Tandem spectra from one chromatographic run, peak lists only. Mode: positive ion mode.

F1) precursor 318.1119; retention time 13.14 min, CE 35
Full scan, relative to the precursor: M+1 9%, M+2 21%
S (above 30% of base peak): 248.0438 / 290.0905 / 295.0961 / 313.1066
M (10-30%): 230.0332 / 254.0331 / 270.0644 / 272.0436 / 272.0800 / 288.0752 / 318.1122
W (below 10%): 146.0665 / 201.0070 / 219.0173 / 268.0487 / 271.9926

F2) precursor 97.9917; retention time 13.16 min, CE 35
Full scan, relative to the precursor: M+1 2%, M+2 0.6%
S (above 30% of base peak): 56.9656

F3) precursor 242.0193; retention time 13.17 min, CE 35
S (above 30% of base peak): 195.9878 / 213.9982 / 214.1276 / 219.0040 / 237.0143
M (10-30%): 194.9866 / 212.9974 / 218.9662 / 242.0197
W (below 10%): 61.0598 / 75.1073 / 98.1265 / 114.9172 / 159.8837 / 172.1165 / 193.9901 / 195.9615 / 210.9652 / 212.0011 / 216.9690 / 218.0033 / 236.0143

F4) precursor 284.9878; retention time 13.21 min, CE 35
S (above 30% of base peak): 173.9924 / 220.1478
M (10-30%): 55.9125 / 58.9766 / 60.0251 / 73.0187 / 101.0418 / 126.0349 / 132.0622

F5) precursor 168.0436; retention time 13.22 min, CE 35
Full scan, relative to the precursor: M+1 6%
S (above 30% of base peak): 102.0223 / 120.0327 / 122.0119 / 145.0278 / 163.0383
M (10-30%): 140.0223 / 163.0201 / 168.0437
W (below 10%): 84.0119 / 101.0257 / 104.0017 / 121.9938 / 125.0380 / 140.0341 / 143.0487

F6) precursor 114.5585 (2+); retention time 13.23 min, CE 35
S (above 30% of base peak): 72.0815 / 150.9765
M (10-30%): 69.0705 / 79.0549 / 96.0813 / 98.0970 / 132.9659 / 168.9872 / 219.0997
W (below 10%): 52.0054 / 55.0550 / 56.9655 / 65.0841 / 70.0659 / 73.5510 / 73.5740 / 73.5972 / 77.1928 / 85.4955 / 97.0653 / 97.0844 / 99.6034 / 109.2210 / 153.5113 / 166.5609 / 179.6360 / 212.2221 / 224.8078

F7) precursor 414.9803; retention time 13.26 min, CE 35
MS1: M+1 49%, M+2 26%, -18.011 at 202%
S (above 30% of base peak): 214.0440 / 251.9807
M (10-30%): 119.0858 / 254.9748 / 274.9963 / 301.9775
W (below 10%): 93.9324 / 105.9918 / 250.9797 / 403.0964

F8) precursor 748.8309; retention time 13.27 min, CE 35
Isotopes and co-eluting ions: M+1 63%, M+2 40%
S (above 30% of base peak): 59.0076 / 64.0349 / 66.9811 / 78.9124 / 226.9138 / 306.1961 / 329.9078 / 347.9166 / 383.3366 / 417.8895 / 649.2499

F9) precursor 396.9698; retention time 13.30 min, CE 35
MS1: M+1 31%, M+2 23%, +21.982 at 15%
S (above 30% of base peak): 192.9896 / 210.9998 / 216.0055 / 226.9132 / 234.0153 / 239.0215 / 274.9601 / 370.8983
M (10-30%): 65.0910 / 269.2927 / 299.0295 / 305.8340 / 346.1631

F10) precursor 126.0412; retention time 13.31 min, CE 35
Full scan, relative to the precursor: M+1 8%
S (above 30% of base peak): 101.0254 / 102.0223 / 103.0256 / 119.0358 / 120.0327 / 121.0151 / 121.0360
M (10-30%): 85.0515 / 100.0249 / 102.9380 / 109.0053 / 118.0350 / 120.0142
W (below 10%): 73.0391 / 73.0834 / 79.0066 / 103.0046

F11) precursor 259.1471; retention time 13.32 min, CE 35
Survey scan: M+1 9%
S (above 30% of base peak): 212.9761 / 215.0836 / 235.9921
M (10-30%): 209.9677 / 212.9641 / 215.0709 / 217.1581 / 253.9780
W (below 10%): 66.0371 / 79.9270

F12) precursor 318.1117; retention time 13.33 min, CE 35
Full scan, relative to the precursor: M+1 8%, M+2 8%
S (above 30% of base peak): 248.0436 / 290.0904 / 295.0959 / 313.1064
M (10-30%): 230.0329 / 254.0332 / 268.0487 / 270.0642 / 272.0435 / 272.0798 / 288.0746 / 318.1115
W (below 10%): 201.0067 / 219.0171 / 220.0830 / 286.0594 / 293.0804

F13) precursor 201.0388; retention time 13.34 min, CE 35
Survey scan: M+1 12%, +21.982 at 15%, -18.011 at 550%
S (above 30% of base peak): 136.9965 / 139.0154 / 154.9697 / 155.0068 / 160.0123 / 178.0227
M (10-30%): 134.9991 / 136.9590 / 153.0095 / 154.9626 / 172.9728 / 172.9803 / 177.9859 / 178.0047 / 178.0143 / 195.9887
W (below 10%): 71.0266 / 98.9847 / 152.9740 / 154.9995 / 158.0149 / 176.0258 / 196.0128

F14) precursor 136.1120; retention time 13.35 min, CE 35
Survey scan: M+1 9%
S (above 30% of base peak): 136.1121
W (below 10%): 121.0888

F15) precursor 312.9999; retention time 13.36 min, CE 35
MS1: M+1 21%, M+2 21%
S (above 30% of base peak): 91.0547 / 158.0150 / 176.0256 / 214.2723
M (10-30%): 134.9989 / 149.0232 / 153.0093 / 181.0305 / 193.1334 / 199.0412 / 289.9254 / 289.9417 / 307.9377
W (below 10%): 70.8985 / 106.0845 / 142.0609 / 171.7982 / 191.9461 / 196.9846 / 286.9057 / 289.9623

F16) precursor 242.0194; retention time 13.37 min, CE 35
S (above 30% of base peak): 195.9879 / 213.9983 / 218.9665 / 219.0039 / 237.0143
M (10-30%): 194.9868 / 212.9982
W (below 10%): 151.9770 / 172.1159 / 174.9938 / 192.9890 / 193.9904 / 195.9612 / 196.0095 / 198.1359 / 200.9564 / 210.9648 / 212.0002 / 213.9769 / 218.0031 / 234.0165 / 242.0203

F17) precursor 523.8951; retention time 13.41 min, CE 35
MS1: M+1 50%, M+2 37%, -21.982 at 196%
S (above 30% of base peak): 215.1733
M (10-30%): 215.1629 / 272.9618 / 337.0814 / 386.8989
W (below 10%): 68.9046 / 123.0258 / 182.0816 / 219.0435

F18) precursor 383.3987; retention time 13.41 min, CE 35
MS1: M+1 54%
S (above 30% of base peak): 218.7598 / 266.9578 / 290.9242 / 308.9354
M (10-30%): 79.9822 / 92.0949 / 117.9911 / 180.1737 / 193.1333 / 248.9467 / 267.9589 / 289.9261 / 289.9723 / 324.8987

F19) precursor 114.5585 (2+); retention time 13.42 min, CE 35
S (above 30% of base peak): 72.0815 / 150.9763
M (10-30%): 69.0705 / 70.0657 / 79.0548 / 96.0812 / 97.0654 / 98.0968 / 132.9659 / 168.9867 / 221.4009
W (below 10%): 55.0550 / 62.9645 / 67.6560 / 67.6579 / 68.0502 / 71.0861 / 73.6000 / 76.9016 / 87.9917 / 100.9937 / 106.2211 / 120.3024 / 122.6392 / 127.7454 / 163.2877

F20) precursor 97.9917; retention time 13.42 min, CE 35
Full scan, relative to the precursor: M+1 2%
S (above 30% of base peak): 56.9655

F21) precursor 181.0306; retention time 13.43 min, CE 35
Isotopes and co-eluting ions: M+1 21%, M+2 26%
S (above 30% of base peak): 134.9989 / 153.0094 / 158.0149 / 176.0254
W (below 10%): 116.9885

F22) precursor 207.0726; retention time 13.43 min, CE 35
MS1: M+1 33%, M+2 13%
S (above 30% of base peak): 100.0248 / 143.0303
M (10-30%): 91.9354 / 118.0352 / 120.0145 / 120.0749 / 161.0404 / 166.0461 / 179.0066 / 183.9333 / 184.0038 / 198.9708 / 202.0140
W (below 10%): 50.0676

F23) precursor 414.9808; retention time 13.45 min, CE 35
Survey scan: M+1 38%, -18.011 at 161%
S (above 30% of base peak): 119.0857 / 225.7392 / 251.9804 / 254.9754 / 274.9967 / 391.9271
M (10-30%): 72.9065 / 158.1511 / 223.8791 / 233.9693 / 252.9782 / 292.9577

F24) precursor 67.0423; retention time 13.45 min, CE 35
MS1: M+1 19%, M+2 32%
S (above 30% of base peak): 51.5921 / 52.3249 / 59.8071 / 62.6036 / 67.0425

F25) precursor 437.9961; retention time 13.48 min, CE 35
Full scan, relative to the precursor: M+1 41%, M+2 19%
S (above 30% of base peak): 214.2449 / 214.2578 / 274.9595
M (10-30%): 52.0301 / 53.9649 / 67.9183 / 70.0738 / 70.0821 / 75.8845 / 89.0602 / 216.2455 / 251.9809 / 272.2135 / 318.0787 / 319.7397

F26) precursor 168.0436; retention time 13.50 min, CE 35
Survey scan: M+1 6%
S (above 30% of base peak): 102.0223 / 120.0327 / 145.0278 / 163.0383
M (10-30%): 122.0119 / 140.0224 / 163.0204 / 168.0437
W (below 10%): 84.0120 / 101.0254 / 104.0016 / 121.9936 / 125.0380 / 140.0043 / 143.0483 / 144.0309

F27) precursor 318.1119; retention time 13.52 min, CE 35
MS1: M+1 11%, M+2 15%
S (above 30% of base peak): 248.0438 / 290.0905 / 295.0959 / 313.1066
M (10-30%): 230.0334 / 254.0330 / 270.0644 / 272.0436 / 272.0797 / 288.0752 / 318.1123
W (below 10%): 146.0664 / 201.0069 / 219.0174 / 220.0833 / 268.0488 / 277.0863 / 286.0594

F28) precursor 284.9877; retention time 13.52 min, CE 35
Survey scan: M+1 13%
S (above 30% of base peak): 127.0448 / 137.1802 / 173.9924 / 188.9361 / 203.9067 / 218.0025 / 234.1013 / 242.7318 / 253.9783

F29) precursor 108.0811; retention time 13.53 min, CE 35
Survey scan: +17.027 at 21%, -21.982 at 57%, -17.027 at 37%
S (above 30% of base peak): 108.0811
W (below 10%): 93.9236 / 98.0327 / 99.9291 / 102.0435

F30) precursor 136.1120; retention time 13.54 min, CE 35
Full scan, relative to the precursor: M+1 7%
S (above 30% of base peak): 136.1121
W (below 10%): 121.0889

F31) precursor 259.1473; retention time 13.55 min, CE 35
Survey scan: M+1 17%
S (above 30% of base peak): 212.9763 / 235.9919
M (10-30%): 209.9679 / 212.9610 / 217.1591
W (below 10%): 57.0707 / 107.9255 / 213.1647

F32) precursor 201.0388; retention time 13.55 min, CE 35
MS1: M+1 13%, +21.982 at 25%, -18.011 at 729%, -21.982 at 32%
S (above 30% of base peak): 136.9964 / 154.9690 / 155.0069 / 160.0122 / 178.0229
M (10-30%): 134.9987 / 136.9587 / 139.0155 / 153.0090 / 154.9624 / 154.9979 / 172.9724 / 172.9801 / 195.9882 / 196.0117 / 201.0386
W (below 10%): 50.9778 / 59.9295 / 77.8904 / 133.8386 / 144.8239 / 149.0242 / 158.0149 / 176.0255 / 183.0286 / 184.1329

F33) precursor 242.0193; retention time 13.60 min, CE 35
S (above 30% of base peak): 195.9878 / 213.9984 / 214.2744 / 218.9667 / 219.0037 / 237.0145
M (10-30%): 194.9868 / 212.9971 / 214.2613
W (below 10%): 50.0421 / 51.0586 / 56.0612 / 60.0342 / 60.8895 / 79.9648 / 86.9486 / 91.8776 / 126.9880 / 158.9854 / 177.9782 / 192.9893 / 193.9903 / 210.9650 / 212.0015 / 213.9773 / 216.9688 / 225.0872 / 236.0140

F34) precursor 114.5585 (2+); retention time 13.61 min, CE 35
S (above 30% of base peak): 72.0815 / 150.9765
M (10-30%): 69.0705 / 70.0659 / 79.0549 / 96.0812 / 98.0970 / 132.9659 / 168.9871 / 218.4786
W (below 10%): 55.0551 / 56.9656 / 67.4847 / 69.4014 / 73.4513 / 83.9194 / 85.0764 / 86.4086 / 95.8029 / 97.0653 / 97.0846 / 103.0075 / 106.9662 / 123.6822 / 126.4489 / 173.3919 / 221.1830 / 224.5242

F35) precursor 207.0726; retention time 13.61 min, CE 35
S (above 30% of base peak): 118.0353 / 143.0303 / 161.0409
M (10-30%): 89.0924 / 95.9537 / 100.0249 / 121.8430 / 166.0465 / 184.0041 / 198.9711 / 202.0151

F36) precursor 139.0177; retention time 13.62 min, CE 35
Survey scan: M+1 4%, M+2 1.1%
S (above 30% of base peak): 56.9656
M (10-30%): 97.9915 / 116.0019 / 134.0123 / 136.0399
W (below 10%): 79.9158 / 81.1060

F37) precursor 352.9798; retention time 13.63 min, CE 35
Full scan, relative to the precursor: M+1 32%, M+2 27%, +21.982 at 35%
S (above 30% of base peak): 192.9892 / 211.0003 / 214.8645 / 216.0056 / 234.0161
M (10-30%): 239.0212
W (below 10%): 68.9179 / 95.0032 / 280.0877

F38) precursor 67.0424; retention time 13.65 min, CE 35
S (above 30% of base peak): 52.6014 / 67.0423

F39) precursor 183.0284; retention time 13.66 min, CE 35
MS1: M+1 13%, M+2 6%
S (above 30% of base peak): 136.9964 / 155.0068 / 160.0122 / 178.0228
W (below 10%): 110.0715 / 118.9862 / 135.9999 / 153.0095 / 154.0102 / 183.0281

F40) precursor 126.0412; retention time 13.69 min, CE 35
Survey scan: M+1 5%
S (above 30% of base peak): 101.0253 / 102.0223 / 103.0256 / 109.0051 / 119.0358 / 120.0325 / 121.0150 / 121.0359
M (10-30%): 84.9277 / 120.0143 / 126.0415
W (below 10%): 53.9304 / 85.0515

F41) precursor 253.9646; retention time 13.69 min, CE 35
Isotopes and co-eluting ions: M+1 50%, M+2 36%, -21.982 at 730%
S (above 30% of base peak): 212.9381 / 230.9487 / 248.9469
M (10-30%): 253.9647
W (below 10%): 64.0671 / 70.9286 / 80.0130 / 145.0543 / 151.9886

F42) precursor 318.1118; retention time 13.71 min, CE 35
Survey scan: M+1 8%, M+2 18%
S (above 30% of base peak): 248.0438 / 290.0906 / 295.0960 / 313.1066
M (10-30%): 230.0329 / 254.0333 / 268.0488 / 270.0646 / 272.0433 / 272.0803 / 288.0752 / 318.1124
W (below 10%): 128.0556 / 201.0066 / 219.0172 / 286.0590

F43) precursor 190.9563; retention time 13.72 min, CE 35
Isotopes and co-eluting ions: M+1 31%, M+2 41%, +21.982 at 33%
S (above 30% of base peak): 190.9563
M (10-30%): 116.0707
W (below 10%): 73.0850 / 108.9045 / 117.0741 / 124.8779 / 148.1123

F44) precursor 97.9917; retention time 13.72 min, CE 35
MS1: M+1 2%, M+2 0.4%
S (above 30% of base peak): 56.9655

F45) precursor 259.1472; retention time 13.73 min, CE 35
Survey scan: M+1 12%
S (above 30% of base peak): 212.9765 / 216.0501 / 235.9920
M (10-30%): 209.9679 / 212.9608 / 217.1589 / 253.9769
W (below 10%): 73.1008 / 74.0652 / 135.9560 / 152.1006 / 153.9021 / 173.1331 / 191.7715 / 194.9507 / 213.1630

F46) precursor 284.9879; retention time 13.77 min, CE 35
S (above 30% of base peak): 96.0589 / 135.8774 / 173.9930 / 220.8036

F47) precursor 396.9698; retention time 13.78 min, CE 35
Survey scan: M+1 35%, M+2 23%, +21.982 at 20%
S (above 30% of base peak): 192.9894 / 214.1297 / 216.0054
M (10-30%): 210.9999 / 214.1422 / 234.0160 / 239.0206 / 266.9642 / 301.9980
W (below 10%): 79.9453 / 193.9113 / 363.3634 / 370.8968 / 374.1551

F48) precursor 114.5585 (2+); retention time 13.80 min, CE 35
S (above 30% of base peak): 72.0814 / 150.9764
M (10-30%): 69.0705 / 79.0548 / 96.0812 / 97.0653 / 98.0968 / 132.9658 / 168.9870 / 218.4858
W (below 10%): 50.1749 / 55.0186 / 58.0657 / 63.1250 / 70.0659 / 71.4131 / 73.4970 / 73.6091 / 83.9265 / 85.0767 / 97.0843 / 105.3416 / 123.6821 / 143.7661 / 173.9926 / 176.7218 / 204.0426 / 225.2960

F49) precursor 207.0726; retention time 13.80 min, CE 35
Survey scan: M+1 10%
S (above 30% of base peak): 143.0301
M (10-30%): 100.0247 / 118.0348 / 120.0142 / 161.0408 / 166.0464 / 198.9710 / 202.0142 / 204.1213
W (below 10%): 70.0489 / 73.0807 / 97.9174

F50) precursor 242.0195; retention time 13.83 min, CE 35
S (above 30% of base peak): 195.9879 / 213.9984 / 218.9664 / 219.0040 / 237.0140
M (10-30%): 194.9874 / 212.9976 / 218.7514
W (below 10%): 69.9657 / 73.0091 / 107.8478 / 171.1130 / 210.9648 / 218.0036 / 236.0141 / 236.9655 / 242.0200

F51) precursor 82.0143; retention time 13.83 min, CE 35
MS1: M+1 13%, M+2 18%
S (above 30% of base peak): 71.0298
M (10-30%): 77.0090 / 80.0350 / 82.0145
W (below 10%): 56.9655 / 58.9985

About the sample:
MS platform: Q Exactive
Sample: method: HILIC positive mode DDA; run type: pooled QC; material: Marine particulate matter; chromatography: HILIC; SeQuant ZIC- pHILIC (150 x 2.1mm,5um)
Title: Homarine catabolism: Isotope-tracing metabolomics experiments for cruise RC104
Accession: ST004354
